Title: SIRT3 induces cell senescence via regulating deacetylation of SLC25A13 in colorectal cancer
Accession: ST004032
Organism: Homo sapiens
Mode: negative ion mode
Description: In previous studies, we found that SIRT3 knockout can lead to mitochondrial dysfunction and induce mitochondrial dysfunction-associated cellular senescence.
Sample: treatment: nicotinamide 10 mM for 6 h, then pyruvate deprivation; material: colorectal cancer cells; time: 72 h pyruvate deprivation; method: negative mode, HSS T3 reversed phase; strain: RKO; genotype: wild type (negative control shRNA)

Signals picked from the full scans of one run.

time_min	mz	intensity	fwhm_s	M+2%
11.32	528.2711	6.4e5	64	-
11.32	497.3466	4.8e5	6	-
11.32	789.5813	4.2e5	63	-
11.32	791.5595	4.0e5	54	-
11.32	764.5742	3.5e5	64	-
11.32	91.0283	2.9e5	42	-
11.32	844.5279	2.5e5	51	-
11.32	409.2345	1.8e5	24	-
11.32	776.5992	1.7e5	55	-
11.32	720.4812	1.6e5	52	-
11.32	816.6093	1.5e5	36	-
11.32	180.9714	1.5e5	56	-
11.32	166.0605	1.5e5	10	-
11.32	104.0235	1.4e5	39	-
11.32	877.5755	1.3e5	12	-
11.32	103.9183	1.3e5	6	-
11.33	353.0475	7.8e5	6	-
11.33	558.2814	4.2e5	60	-
11.33	601.3238	2.9e5	75	-
11.33	817.5758	2.2e5	57	-
11.33	752.5310	2.1e5	57	-
11.33	140.0447	2.0e5	57	-
11.33	570.2755	1.9e5	30	-
11.33	329.2321	1.8e5	14	-
11.33	546.2808	1.6e5	41	-
11.33	131.0695	1.3e5	16	-
11.35	522.2817	1.2e6	41	-
11.35	187.1324	6.8e5	5	-
11.35	506.2868	6.1e5	93	-
11.35	257.1747	4.4e5	5	-
11.35	763.5291	3.8e5	67	-
11.35	818.5871	2.7e5	54	-
11.35	211.1325	2.6e5	4	-
11.35	259.1540	2.2e5	5	-
11.35	89.5101	2.1e5	49	-
11.35	465.3019	1.4e5	29	-
11.37	496.3028	7.8e5	5	-
11.37	508.3385	4.9e5	36	-
11.37	842.5130	3.1e5	55	-
11.37	793.5342	2.6e5	49	-
11.37	767.5407	2.2e5	63	-
11.37	340.2019	2.1e5	56	-
11.37	878.5875	1.9e5	70	-
11.37	732.5153	1.9e5	56	-
11.37	100.9240	1.6e5	15	-
11.37	83.2804	1.4e5	15	-
11.38	788.5781	7.8e5	69	-
11.38	799.5291	3.6e5	61	-
11.38	415.3164	2.7e5	4	-
11.38	764.5424	2.5e5	51	-
11.38	550.3493	2.3e5	52	-
11.38	795.5478	1.9e5	48	-
11.38	829.6407	1.7e5	41	-
11.38	764.4966	1.4e5	11	-
11.38	110.0422	1.3e5	25	-
11.40	789.5443	5.6e5	55	-
11.40	525.3009	2.5e5	75	-
11.40	667.1872	2.5e5	24	-
11.40	818.5511	2.2e5	46	-
11.40	877.5049	1.8e5	14	-
11.40	269.1383	1.4e5	5	-
11.40	201.1482	1.3e5	5	-
11.41	688.4892	6.4e5	58	-
11.41	510.2905	5.9e5	35	-
11.41	287.2216	4.9e5	6	-
11.41	586.3425	3.4e5	4	-
11.41	555.2705	2.5e5	73	-
11.43	719.5318	1.3e6	68	-
11.43	424.2453	1.2e6	5	-
11.43	838.5930	3.7e5	57	-
11.43	792.5334	3.2e5	54	-
11.43	564.3284	1.7e5	10	-
11.43	154.0128	1.3e5	12	-
11.45	788.5404	1.2e6	72	-
11.45	832.5955	9.5e5	67	-
11.45	798.5259	7.4e5	60	-
11.45	851.5602	3.4e5	52	-
11.45	554.3808	3.3e5	32	-
11.45	848.4705	2.3e5	47	-
11.45	89.3970	2.2e5	71	-
11.45	83.1678	2.1e5	70	-
11.45	812.5374	2.0e5	77	-
11.45	773.5141	1.7e5	16	-
11.45	584.2964	1.7e5	14	-
11.45	845.5316	1.5e5	10	-
11.45	865.4991	1.3e5	5	-
11.46	801.5450	1.5e6	69	-
11.46	86.0600	4.9e5	64	-
11.46	83.1693	3.8e5	61	-
11.46	541.3320	3.3e5	61	-
11.46	435.2498	3.2e5	67	-
11.46	86.0584	2.8e5	67	-
11.46	537.3005	2.1e5	21	-
11.46	171.9452	1.7e5	13	-
11.46	836.5763	1.7e5	52	-
11.46	183.9327	1.7e5	11	-
11.46	180.9714	1.5e5	14	-
11.46	750.5759	1.4e5	48	-
11.46	89.2860	1.3e5	21	-
11.46	88.0385	1.2e5	23	-
11.48	722.4941	1.4e6	67	-
11.48	826.5568	1.1e6	67	-
11.48	763.5653	1.1e6	59	-
11.48	746.5505	7.5e5	73	-
11.48	523.2850	4.2e5	27	-
11.48	86.2839	3.7e5	64	-
11.48	820.5655	3.6e5	59	-
11.48	490.3284	3.3e5	28	-
11.48	494.2506	3.2e5	76	-
11.48	855.6557	2.2e5	55	-
11.48	765.5791	2.2e5	28	-
11.48	765.4993	2.0e5	73	-
11.48	92.2893	1.9e5	47	-
11.48	211.1325	1.8e5	4	-
11.48	86.3953	1.7e5	13	-
11.48	873.5629	1.6e5	24	-
11.48	83.2807	1.6e5	20	-
11.48	251.1277	1.6e5	4	-
11.48	814.5567	1.5e5	19	-
11.48	544.2654	1.4e5	16	-
11.50	828.5725	9.8e5	66	-
11.50	569.2709	5.3e5	41	-
11.50	687.5401	2.3e5	43	-
11.50	718.5249	2.1e5	51	-
11.50	558.3310	1.9e5	27	-
11.50	721.5392	1.8e5	34	-
11.50	843.5158	1.7e5	52	-
11.50	737.5505	1.7e5	27	-
11.50	736.5131	1.6e5	61	-
11.50	786.5625	1.6e5	40	-
11.50	770.4963	1.5e5	9	-
11.50	90.0079	1.3e5	24	-
11.51	751.5273	7.1e5	56	-
11.51	267.1426	6.8e5	47	-
11.51	526.2915	4.0e5	32	-
11.51	812.5776	3.4e5	61	-
11.51	207.1375	2.3e5	6	-
11.51	177.0765	2.1e5	8	-
11.51	870.5441	2.0e5	55	-
11.51	738.4795	1.9e5	16	-
11.51	267.1517	1.8e5	33	-
11.51	184.9143	1.6e5	62	-
11.51	819.5514	1.6e5	52	-
11.51	596.3901	1.5e5	14	-
11.51	702.5348	1.2e5	16	-
11.53	762.5259	9.4e5	69	-
11.53	524.2974	7.3e5	80	-
11.53	686.4739	4.8e5	62	-
11.53	213.1482	3.2e5	7	-
11.53	462.2972	2.5e5	24	-
11.53	876.5715	2.4e5	68	-
11.53	856.6023	2.2e5	62	-
11.53	876.5023	2.2e5	32	-
11.53	86.1715	2.1e5	52	-
11.53	556.2673	2.0e5	60	-
11.53	822.5253	1.5e5	21	-
11.55	720.5350	5.7e5	61	-
11.55	816.5726	4.1e5	62	-
11.55	820.4403	1.9e5	40	-
11.55	86.0229	1.5e5	32	-
11.55	734.5299	1.4e5	8	-
11.55	127.0494	1.2e5	11	-
11.56	850.5569	6.6e5	52	-
11.56	852.5720	6.3e5	64	-
11.56	630.3695	5.4e5	4	-
11.56	287.2216	3.9e5	6	-
11.56	794.5440	3.4e5	56	-
11.56	534.3544	3.1e5	40	-
11.56	672.4951	3.0e5	60	-
11.56	689.4923	2.8e5	36	-
11.56	89.1746	2.5e5	58	-
11.56	814.5930	2.4e5	61	-
11.56	713.4934	2.3e5	43	-
11.56	792.5699	2.1e5	27	-
11.56	819.4932	1.6e5	41	-
11.56	538.3491	1.5e5	17	-
11.58	96.8359	5.4e5	14	-
11.58	736.5471	4.3e5	53	-
11.58	636.3467	2.8e5	31	-
11.58	846.4555	2.4e5	54	-
11.58	553.3684	1.9e5	49	-
11.58	173.1167	1.4e5	10	-
11.58	509.3417	1.4e5	7	-
11.59	601.3436	3.0e5	4	-
11.59	640.2899	2.0e5	27	-
11.59	536.1751	1.7e5	4	-
11.59	116.9312	1.2e5	31	-
11.61	749.5671	9.0e5	64	-
11.61	437.2387	7.1e5	5	-
11.61	825.5450	6.9e5	50	-
11.61	717.5226	6.8e5	64	-
11.61	459.2600	6.4e5	5	-
11.61	410.2201	4.3e5	5	-
11.61	492.1789	4.0e5	5	-
11.61	848.5357	3.8e5	8	-
11.61	458.2756	3.7e5	5	-
11.61	780.5635	3.4e5	54	-
11.61	351.2162	3.0e5	6	-
11.61	528.3078	2.9e5	23	-
11.61	640.3977	2.9e5	4	-
11.61	464.2739	2.6e5	4	-
11.61	585.3502	1.6e5	7	-
11.61	877.5047	1.3e5	16	-
11.61	116.9223	1.3e5	15	-
11.61	94.0028	1.2e5	21	-
11.63	529.2889	3.4e5	4	-
11.63	887.5488	2.7e5	6	-
11.63	791.5168	2.0e5	62	-
11.64	452.2775	1.6e6	7	-
11.64	580.2844	9.7e5	6	-
11.64	536.2972	7.4e5	21	-
11.64	584.2273	6.7e5	6	-
11.64	502.2685	5.4e5	5	-
11.64	271.1903	2.9e5	4	-
11.64	504.2668	2.4e5	4	-
11.64	267.0718	1.5e5	7	-
11.64	242.1750	1.4e5	13	-
11.64	113.9871	1.3e5	24	-
11.64	111.0069	1.3e5	7	-
11.64	135.0487	1.3e5	21	-
11.66	467.2839	5.2e5	4	-
11.66	582.3025	5.0e5	5	-
11.66	496.2662	3.0e5	30	-
11.66	283.1903	2.1e5	78	-
11.66	877.5757	1.4e5	11	-
11.66	556.3225	1.3e5	4	-
11.68	134.8928	1.7e6	80	-
11.68	562.3126	9.5e5	11	-
11.68	136.8898	6.5e5	49	-
11.68	552.3651	5.0e5	109	-
11.68	586.3125	4.7e5	5	-
11.68	135.8929	3.3e5	5	-
11.68	459.2006	2.4e5	4	-
11.69	474.2608	1.0e6	11	-
11.69	813.5816	2.0e5	65	-
11.69	764.4963	2.0e5	8	-
11.69	86.3953	1.4e5	12	-
11.69	333.1340	1.3e5	6	-
11.69	596.3872	1.3e5	9	-
11.69	323.1672	1.3e5	7	-
11.69	127.0745	1.2e5	8	-
11.71	239.1275	1.4e6	5	-
11.71	195.1374	4.2e5	5	-
11.71	199.0961	1.7e5	28	-
11.71	112.0385	1.5e5	59	-
11.71	166.0604	1.4e5	17	-
11.71	287.2216	1.3e5	6	-
11.71	529.2734	1.2e5	8	-
11.72	606.3001	6.7e5	5	-
11.72	610.2424	4.9e5	5	-
11.72	285.2059	3.5e5	7	-
11.72	874.4863	1.6e5	5	-
11.72	83.2807	1.5e5	13	-
11.74	313.2371	4.9e5	20	-
11.74	273.0910	4.8e5	4	-
11.74	595.3786	4.4e5	30	-
11.74	526.3132	3.2e5	5	-
11.74	734.5298	1.5e5	18	-
11.76	253.2155	3.8e5	7	-
11.76	943.5760	2.6e5	4	-
11.76	502.2925	1.7e5	11	-
11.77	518.2478	1.1e6	5	-
11.77	550.1855	6.6e5	8	-
11.77	483.3170	3.4e5	5	-
11.77	632.3176	2.4e5	5	-
11.77	145.0852	1.7e5	18	-
11.79	408.2502	1.5e6	5	-
11.79	269.1747	1.4e5	5	-
11.79	404.1486	1.4e5	6	-
11.79	166.0492	1.2e5	28	-
11.81	594.3752	1.2e6	30	-
11.81	266.1023	7.6e5	5	-
11.81	311.2215	4.8e5	11	-
11.81	215.1638	4.0e5	6	-
11.81	466.3286	2.2e5	22	-
11.81	180.9714	1.3e5	19	-
11.81	125.0225	1.2e5	19	-
11.81	267.1955	1.2e5	8	-
11.82	96.8364	5.0e5	14	-
11.82	181.0701	2.2e5	237	-
11.82	243.1952	2.2e5	8	-
11.82	82.0392	2.0e5	32	-
11.82	414.3209	1.8e5	8	-
11.82	265.1797	1.7e5	4	-
11.82	117.0538	1.4e5	12	-
11.84	259.0964	1.1e6	5	-
11.84	96.8355	4.9e5	13	-
11.84	141.0175	1.6e5	20	-
11.84	592.2634	1.6e5	7	-
11.84	169.0498	1.3e5	4	-
11.86	610.2427	9.7e5	6	-
11.86	528.2863	7.5e5	6	35
11.86	1031.6281	6.7e5	5	-
11.86	555.3032	4.1e5	6	-
11.86	286.1835	2.6e5	6	-
11.86	582.3387	2.2e5	5	-
11.86	576.3391	1.6e5	5	-
11.86	577.3233	1.3e5	6	-
11.86	134.5792	1.2e5	4	-
11.87	606.3001	1.2e6	6	-
11.87	600.2010	2.9e5	5	-
11.87	638.2374	2.8e5	7	-
11.87	554.3072	1.8e5	4	-
11.89	568.2638	3.4e5	6	-
11.89	339.1652	2.1e5	4	-
11.90	526.3127	1.0e6	7	-
11.90	498.3183	1.7e5	6	-
11.92	398.2643	1.6e6	5	-
11.92	100.9317	1.3e6	30	-
11.92	496.3027	2.2e5	15	-
11.92	144.0283	1.3e5	10	-
11.94	269.2111	9.5e5	13	-
11.95	438.2607	5.0e5	5	-
11.95	508.3388	3.6e5	6	-
11.95	335.2214	1.9e5	10	-
11.95	856.6026	1.5e5	21	-
11.95	146.0705	1.3e5	15	-
11.95	131.0695	1.2e5	54	-
11.97	588.3285	9.0e5	7	-
11.98	199.0961	1.2e5	22	-
12.00	612.3281	6.8e5	7	-
12.00	434.2658	5.0e5	10	-
12.00	243.1953	4.2e5	5	-
12.00	293.2110	2.2e5	7	-
12.02	464.2760	7.2e5	6	-
12.02	317.2109	2.4e5	11	-
12.02	540.3275	1.4e5	7	-
12.03	315.2526	1.6e6	6	-
12.03	215.1637	1.3e5	5	-
12.03	97.0024	1.2e5	22	-
12.05	285.2059	4.2e5	8	-
12.05	267.1954	2.8e5	8	-
12.07	241.1796	2.3e5	13	-
12.07	422.2281	1.8e5	6	-
12.07	383.1880	1.7e5	16	-
12.08	132.9216	1.4e6	17	-
12.08	526.3131	1.1e6	6	-
12.08	374.1382	3.1e5	6	-
12.08	589.3319	2.8e5	5	-
12.08	391.2839	2.0e5	4	-
12.08	855.6558	1.4e5	19	-
12.10	162.0655	1.6e5	23	-
12.11	113.9243	1.3e6	11	-
12.11	145.9217	1.1e6	11	-
12.11	130.0392	8.5e5	61	-
12.11	118.9250	6.7e5	63	-
12.11	96.0548	1.7e5	19	-
12.11	765.5798	1.3e5	10	-
12.13	716.5207	1.2e6	19	-
12.13	714.5050	1.1e6	89	-
12.13	390.2382	6.0e5	4	-
12.13	84.9493	4.1e5	20	-
12.13	712.4896	4.0e5	21	-
12.13	836.5330	3.9e5	17	-
12.13	377.2712	3.6e5	63	-
12.13	672.4949	2.9e5	18	-
12.13	552.3284	2.9e5	6	-
12.13	286.1835	2.0e5	5	-
12.13	724.5252	1.9e5	16	-
12.13	727.5450	1.9e5	23	-
12.13	741.5238	1.8e5	16	-
12.13	765.5248	1.8e5	16	-
12.13	858.5180	1.7e5	7	-
12.13	848.4714	1.5e5	10	-
12.13	89.5101	1.4e5	18	-
12.13	730.5355	1.4e5	16	-
12.13	736.4887	1.4e5	9	-
12.13	728.5202	1.3e5	13	-
12.13	762.5011	1.3e5	30	-
12.13	874.4873	1.3e5	14	-
12.13	814.5573	1.3e5	15	-
12.15	464.2761	1.2e6	5	-
12.15	502.2921	1.2e6	5	-
12.15	488.0788	5.1e5	5	-
12.15	746.5088	2.5e5	23	-
12.15	698.5098	2.1e5	21	-
12.15	187.1052	1.8e5	36	-
12.15	233.1533	1.8e5	9	-
12.15	554.2864	1.4e5	15	-
12.16	114.9322	1.5e6	21	-
12.16	82.9523	9.8e5	21	-
12.16	528.2712	3.5e5	13	-
12.16	91.0282	2.4e5	17	-
12.16	228.9927	2.1e5	44	-
12.16	747.4928	1.3e5	63	-
12.16	309.1729	1.2e5	17	-
12.16	877.5053	1.2e5	7	-
12.18	118.9250	9.5e5	11	-
12.18	766.5376	6.0e5	19	-
12.18	715.5084	5.7e5	19	-
12.18	584.3178	4.3e5	5	-
12.18	177.0765	1.7e5	32	-
12.19	271.2267	8.2e5	10	-
12.19	750.5163	5.8e5	7	-
12.19	422.2660	5.0e5	6	-
12.19	269.1301	3.6e5	44	-
12.19	115.9227	2.1e5	14	-
12.21	700.5258	1.4e6	18	10
12.21	722.5106	7.8e5	18	-
12.21	726.5416	4.3e5	23	-
